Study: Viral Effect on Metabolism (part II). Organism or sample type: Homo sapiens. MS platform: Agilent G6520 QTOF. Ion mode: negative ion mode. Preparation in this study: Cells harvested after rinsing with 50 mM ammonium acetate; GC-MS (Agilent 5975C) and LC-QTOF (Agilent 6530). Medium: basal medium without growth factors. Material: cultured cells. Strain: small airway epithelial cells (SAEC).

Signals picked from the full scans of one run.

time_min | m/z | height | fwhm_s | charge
5.19 | 1169.711 | 1.3e3 | 37 | -
5.19 | 447.272 | 1.3e3 | 69 | -
5.21 | 257.048 | 1.5e3 | 64 | -
5.23 | 276.049 | 1.5e3 | 18 | -
5.24 | 325.021 | 3.9e3 | 25 | 1
5.24 | 380.976 | 2.0e3 | 201 | -
5.24 | 544.965 | 1.8e3 | 211 | -
5.24 | 165.021 | 1.4e3 | 31 | -
5.26 | 341.029 | 2.1e3 | 54 | -
5.26 | 607.381 | 1.8e3 | 172 | -
5.28 | 621.305 | 3.3e3 | 42 | -
5.28 | 448.261 | 1.9e3 | 55 | -
5.28 | 601.324 | 1.5e3 | 23 | -
5.28 | 261.124 | 1.3e3 | 28 | -
5.29 | 248.047 | 2.5e3 | 22 | -
5.29 | 383.120 | 1.4e3 | 97 | -
5.31 | 287.101 | 1.7e3 | 49 | -
5.31 | 316.063 | 1.4e3 | 47 | -
5.33 | 277.052 | 1.4e3 | 21 | -
5.33 | 583.339 | 1.3e3 | 29 | -
5.34 | 430.974 | 1.7e3 | 69 | -
5.34 | 255.024 | 1.6e3 | 69 | -
5.36 | 597.304 | 3.9e3 | 49 | -
5.36 | 365.108 | 2.5e3 | 146 | -
5.36 | 870.619 | 2.3e3 | 23 | 1
5.36 | 388.131 | 1.8e3 | 43 | -
5.36 | 261.126 | 1.4e3 | 40 | -
5.36 | 866.587 | 1.4e3 | 23 | -
5.38 | 132.998 | 1.7e3 | 128 | -
5.38 | 179.053 | 1.4e3 | 16 | -
5.39 | 230.989 | 3.8e3 | 60 | -
5.39 | 844.603 | 3.3e3 | 20 | 1
5.39 | 868.604 | 1.8e3 | 19 | 1
5.39 | 250.036 | 1.3e3 | 8 | -
5.39 | 354.853 | 1.3e3 | 257 | -
5.41 | 187.134 | 3.6e3 | 66 | -
5.41 | 234.049 | 1.2e3 | 74 | -
5.43 | 286.048 | 1.7e3 | 20 | -
5.44 | 571.288 | 1.9e3 | 58 | -
5.44 | 494.969 | 1.7e3 | 98 | -
5.44 | 293.099 | 1.3e3 | 38 | -
5.46 | 325.022 | 3.9e3 | 7 | -
5.46 | 339.034 | 3.9e3 | 104 | 1
5.46 | 433.291 | 2.6e3 | 122 | -
5.46 | 444.972 | 1.9e3 | 210 | -
5.48 | 407.277 | 1.3e3 | 76 | -
5.48 | 347.086 | 1.3e3 | 22 | -
5.49 | 817.575 | 2.4e3 | 25 | -
5.51 | 834.525 | 2.8e3 | 23 | -
5.51 | 276.050 | 1.7e3 | 29 | -
5.51 | 165.023 | 1.4e3 | 54 | -
5.51 | 419.242 | 1.2e3 | 12 | -
5.53 | 208.935 | 1.3e3 | 65 | -
5.54 | 416.265 | 1.8e3 | 103 | -
5.54 | 388.141 | 1.5e3 | 6 | -
5.56 | 835.529 | 1.7e3 | 23 | -
5.56 | 229.154 | 1.3e3 | 7 | -
5.58 | 307.013 | 1.9e3 | 34 | -
5.58 | 196.996 | 1.2e3 | 30 | -
5.58 | 157.021 | 1.2e3 | 10 | -
5.59 | 423.096 | 1.2e3 | 39 | -
5.61 | 173.958 | 1.8e3 | 123 | -
5.61 | 388.134 | 1.6e3 | 42 | -
5.63 | 280.984 | 3.0e3 | 240 | -
5.63 | 233.002 | 1.8e3 | 20 | -
5.63 | 480.970 | 1.4e3 | 152 | -
5.63 | 261.121 | 1.4e3 | 11 | -
5.64 | 774.555 | 2.2e3 | 24 | -
5.66 | 344.986 | 1.7e3 | 11 | -
5.66 | 432.262 | 1.6e3 | 97 | -
5.68 | 316.066 | 1.4e3 | 8 | -
5.69 | 248.046 | 2.3e3 | 4 | -
5.69 | 232.925 | 1.5e3 | 49 | -
5.69 | 365.256 | 1.3e3 | 8 | -
5.69 | 569.277 | 1.2e3 | 32 | -
5.71 | 808.510 | 3.8e3 | 33 | -
5.71 | 394.975 | 1.9e3 | 249 | -
5.71 | 262.072 | 1.6e3 | 11 | -
5.73 | 772.545 | 1.9e3 | 27 | -
5.74 | 115.041 | 3.4e3 | 72 | -
5.76 | 265.025 | 1.2e3 | 9 | -
5.78 | 826.500 | 2.1e3 | 29 | 1
5.78 | 327.020 | 1.4e3 | 7 | -
5.81 | 116.963 | 1.9e3 | 112 | -
5.81 | 321.209 | 1.4e3 | 66 | -
5.81 | 448.264 | 1.3e3 | 7 | -
5.83 | 809.511 | 1.9e3 | 37 | -
5.83 | 352.036 | 1.7e3 | 55 | -
5.84 | 263.103 | 1.5e3 | 61 | -
5.86 | 352.082 | 1.3e3 | 17 | -
5.88 | 267.140 | 1.7e3 | 17 | -
5.89 | 824.487 | 1.6e3 | 29 | 1
5.91 | 194.986 | 1.5e3 | 16 | -
5.93 | 137.027 | 1.8e3 | 41 | -
5.93 | 365.264 | 1.5e3 | 6 | -
5.98 | 774.534 | 1.5e3 | 19 | -
5.98 | 772.534 | 1.4e3 | 9 | -
5.99 | 318.150 | 1.2e3 | 15 | -
6.01 | 763.522 | 2.8e3 | 28 | -
6.01 | 414.252 | 1.7e3 | 118 | -
